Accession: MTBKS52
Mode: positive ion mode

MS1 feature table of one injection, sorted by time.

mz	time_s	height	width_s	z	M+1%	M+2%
143.027	56	2.1e1	3	-	-	-
696.204	57	5.8e1	2	-	-	-
136.057	57	5.7e1	2	-	-	-
679.185	57	5.5e1	2	-	-	-
360.133	57	4.2e1	4	-	-	-
189.032	57	4.2e1	4	-	-	-
1579.432	57	3.8e1	3	-	-	-
219.093	57	3.5e1	4	-	-	-
1125.295	57	3.3e1	3	-	-	-
1054.779	57	2.7e1	2	-	-	-
305.131	57	2.3e1	4	-	-	-
576.075	57	7.2e1	3	-	-	-
541.122	57	6.0e1	3	-	-	-
837.103	58	6.2e1	5	-	-	-
1201.185	58	5.4e1	4	-	-	-
354.094	58	3.0e1	4	-	-	-
525.655	58	2.5e1	4	-	-	-
797.110	58	7.1e1	4	-	-	-
396.024	58	5.4e1	8	-	-	-
805.152	58	4.3e1	3	-	-	-
322.071	58	4.3e1	3	2	48	-
1239.151	58	3.9e1	3	-	-	-
836.098	58	3.8e1	7	-	-	-
875.080	58	3.0e1	4	-	-	-
874.039	58	2.8e1	5	-	-	-
843.134	58	2.4e1	3	-	-	-
455.003	59	4.9e1	3	-	-	-
275.981	59	4.2e1	3	-	-	-
861.082	59	4.0e1	4	-	-	-
518.985	59	5.6e1	5	-	-	-
264.011	60	4.8e1	2	-	-	-
157.004	60	2.4e1	4	-	-	-
463.049	60	2.2e1	8	-	-	-
899.048	60	1.7e1	4	-	-	-
561.026	61	1.6e1	4	-	-	-
486.023	61	1.5e1	4	-	-	-
451.037	61	1.3e1	4	-	-	-
509.007	62	1.9e1	3	-	-	-
145.041	62	2.5e1	3	-	-	-
397.029	64	2.2e1	9	-	-	-
367.988	65	1.8e1	5	-	-	-
129.016	66	1.6e1	4	-	-	-
205.946	66	2.9e1	6	-	-	-
115.034	66	2.1e1	4	-	-	-
335.052	66	1.5e1	3	-	-	-
396.020	67	3.9e1	9	-	-	-
219.021	67	1.9e1	5	-	-	-
277.965	68	5.9e1	6	-	-	-
157.011	68	3.3e1	6	-	-	-
305.135	68	1.5e1	4	-	-	-
161.038	68	1.2e1	7	-	-	-
543.107	68	3.8e1	10	-	-	-
322.959	68	3.6e1	5	-	-	-
333.952	68	1.5e1	5	-	-	-
102.052	69	1.5e1	8	-	-	-
147.073	70	2.4e1	7	-	-	-
393.968	70	1.7e1	3	-	-	-
139.035	70	2.9e1	9	-	-	-
247.037	70	2.5e1	5	-	-	-
115.039	70	2.4e1	4	-	-	-
139.030	71	2.4e1	8	-	-	-
129.018	71	1.6e1	5	-	-	-
143.028	71	2.9e1	2	-	-	-
227.012	72	1.9e1	6	-	-	-
113.960	72	2.0e1	7	-	-	-
276.108	73	3.9e1	3	-	-	-
130.963	73	1.9e1	3	-	-	-
125.020	73	1.6e1	3	-	-	-
115.033	74	2.0e1	4	-	-	-
259.961	74	1.2e1	6	-	-	-
383.060	74	3.0e1	6	-	-	-
134.045	74	1.7e1	8	-	-	-
113.020	74	1.6e1	10	-	-	-
128.942	75	1.4e1	5	-	-	-
134.037	75	1.4e1	5	-	-	-
382.074	75	3.9e1	9	-	-	-
128.947	76	2.1e1	9	-	-	-
543.124	76	1.4e1	4	-	-	-
136.061	77	3.0e1	6	-	-	-
277.014	77	2.3e1	3	-	-	-
143.950	77	1.6e1	6	-	-	-
174.076	77	1.5e1	4	-	-	-
147.068	77	1.8e1	6	-	-	-
127.034	78	2.2e1	14	-	-	-
115.033	79	3.1e1	8	-	-	-
261.048	79	2.8e1	3	-	-	-
112.046	79	5.2e1	2	-	-	-
308.078	79	3.0e1	2	-	-	-
143.029	79	2.5e1	5	-	-	-
115.037	79	2.4e1	7	-	-	-
101.016	79	1.2e1	8	-	-	-
130.047	80	3.3e1	6	-	-	-
219.088	80	2.6e1	4	-	-	-
259.953	80	1.6e1	5	-	-	-
147.072	80	2.6e1	7	-	-	-
141.957	81	3.6e1	11	-	-	-
113.964	81	2.1e1	3	-	-	-
134.046	81	1.3e1	4	-	-	-
163.089	81	1.2e1	5	-	-	-
189.029	81	2.6e1	3	-	-	-
125.022	81	1.2e1	6	-	-	-
185.002	82	5.5e1	5	-	-	-
175.022	82	2.0e1	4	-	-	-
130.969	82	1.2e1	5	-	-	-
128.951	83	2.7e1	5	-	-	-
113.021	84	2.0e1	4	-	-	-
314.960	84	1.4e1	5	-	-	-
115.035	85	1.9e1	5	-	-	-
191.015	85	1.8e1	7	-	-	-
269.964	86	2.7e1	4	-	-	-
435.941	86	1.9e1	5	-	-	-
113.962	86	1.8e1	6	-	-	-
152.052	86	1.4e1	5	-	-	-
104.053	87	2.9e1	6	-	-	-
123.054	87	1.3e1	5	-	-	-
189.033	87	2.2e1	6	-	-	-
320.134	88	2.7e1	5	-	-	-
461.958	88	3.6e1	5	-	-	-
127.034	88	1.4e1	5	-	-	-
143.029	89	5.0e1	8	-	-	-
244.984	89	1.6e1	5	-	-	-
113.019	90	6.0e1	5	-	-	-
450.959	90	3.8e1	5	-	-	-
228.041	90	2.5e1	7	-	-	-
123.002	90	2.3e1	4	-	-	-
227.009	90	6.1e1	4	-	-	-
405.973	90	4.8e1	6	-	-	-
141.013	90	4.7e1	7	-	-	-
451.984	90	2.1e1	3	-	-	-
329.912	90	1.6e1	6	-	-	-
463.958	90	1.2e1	4	-	-	-
125.019	91	5.7e1	8	-	-	-
148.054	91	3.2e1	9	-	-	-
222.056	91	6.6e1	8	-	-	-
230.984	92	4.7e1	5	-	-	-
175.019	92	3.8e1	6	-	-	-
187.011	92	1.3e1	4	-	-	-
263.946	92	3.4e1	9	-	-	-
407.017	92	1.5e1	4	-	-	-
157.008	93	6.8e1	9	-	-	-
440.968	93	5.5e1	3	-	-	-
544.058	93	1.8e1	4	-	-	-
322.073	93	1.4e1	13	-	-	-
147.024	93	4.4e1	6	-	-	-
394.972	93	3.0e1	8	-	-	-
347.960	93	1.7e1	3	-	-	-
111.004	94	6.4e1	7	-	-	-
409.013	94	3.3e1	5	-	-	-
229.148	94	2.3e1	4	-	-	-
189.033	94	1.7e1	4	-	-	-
381.067	94	3.7e1	2	-	-	-
248.024	95	2.3e1	3	-	-	-
201.952	95	3.6e1	11	-	-	-
189.028	96	2.2e1	7	-	-	-
406.129	96	1.6e1	4	-	-	-
113.959	97	2.0e1	10	-	-	-
187.104	97	1.4e1	5	-	-	-
141.952	100	4.4e1	4	1	9	-
104.106	100	2.2e1	8	-	-	-
130.046	101	4.8e1	7	-	-	-
673.154	101	3.2e1	7	-	-	-
128.947	102	2.9e1	11	-	-	-
544.120	102	2.3e1	3	-	-	-
153.040	102	1.9e1	5	-	-	-
113.962	102	2.8e1	10	-	-	-
337.584	103	4.8e1	2	-	-	-
143.950	103	1.8e1	9	-	-	-
186.953	103	1.4e1	6	-	-	-
158.957	104	4.6e1	10	-	-	-
141.954	105	5.3e1	10	-	-	-
170.077	105	2.4e1	6	-	-	-
158.961	105	4.5e1	4	-	-	-
246.138	105	1.3e1	3	-	-	-
143.029	106	1.8e1	4	-	-	-
130.964	106	2.3e1	8	-	-	-
115.035	107	1.6e1	20	-	-	-
292.017	107	1.4e1	4	-	-	-
165.051	108	4.1e1	4	-	-	-
152.058	108	2.6e1	3	-	-	-
172.055	108	2.7e1	4	-	-	-
794.023	108	1.5e1	3	-	-	-
696.062	109	4.7e1	3	-	-	-
148.051	109	2.5e1	4	-	-	-
106.045	109	1.7e1	4	-	-	-
568.125	109	1.3e1	4	-	-	-
556.107	109	2.3e1	3	-	-	-
241.149	110	2.4e1	3	-	-	-
688.085	110	1.6e1	4	-	-	-
129.015	110	1.4e1	5	-	-	-
229.147	110	4.8e1	12	-	-	-
446.016	110	1.6e1	3	-	-	-
219.135	110	1.4e1	4	-	-	-
542.046	111	7.5e1	3	-	-	-
387.973	111	1.9e1	5	-	-	-
130.961	112	3.1e1	18	-	-	-
355.065	113	4.7e1	3	-	-	-
615.139	113	3.4e1	4	-	-	-
123.039	113	6.7e1	4	-	-	-
147.041	113	6.7e1	3	-	-	-
269.157	113	5.5e1	3	-	-	-
